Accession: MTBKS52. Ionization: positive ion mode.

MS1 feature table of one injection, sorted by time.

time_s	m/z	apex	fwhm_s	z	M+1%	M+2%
478	532.301	1.4e1	6	-	-	-
479	184.980	1.1e1	5	-	-	-
479	111.984	2.6e1	7	-	-	-
482	241.884	1.7e1	6	-	-	-
482	145.937	1.2e1	4	-	-	-
483	169.982	1.9e1	5	-	-	-
484	141.962	5.0e1	9	-	-	-
484	154.989	1.8e1	5	-	-	-
484	413.256	1.0e1	2	-	-	-
484	258.887	1.0e1	2	-	-	-
487	128.951	4.7e1	3	-	-	-
487	140.995	1.3e1	4	-	-	-
488	111.982	2.7e1	6	-	-	-
489	112.016	4.2e1	50	-	-	-
489	112.961	1.8e1	3	-	-	-
490	143.963	1.2e1	4	-	-	-
492	126.960	1.2e1	3	-	-	-
492	171.993	1.3e1	7	-	-	-
493	113.013	1.3e1	8	-	-	-
494	112.955	1.2e1	3	-	-	-
495	111.984	2.5e1	5	-	-	-
495	145.932	1.1e1	6	-	-	-
496	102.031	1.1e1	4	-	-	-
497	184.982	1.5e1	6	-	-	-
499	114.969	1.0e1	6	-	-	-
500	141.961	4.2e1	12	-	-	-
501	159.965	1.5e1	7	-	-	-
501	143.960	1.3e1	7	-	-	-
502	111.984	2.4e1	10	-	-	-
502	112.958	1.3e1	8	-	-	-
502	113.016	1.0e1	3	-	-	-
503	117.958	1.3e1	4	-	-	-
506	126.958	1.0e1	3	-	-	-
506	182.992	1.6e1	5	-	-	-
507	159.970	1.8e1	5	-	-	-
508	102.092	1.0e1	4	-	-	-
509	169.981	1.8e1	6	-	-	-
509	117.958	1.0e1	3	-	-	-
509	112.517	1.1e1	3	-	-	-
510	115.965	2.4e1	34	-	-	-
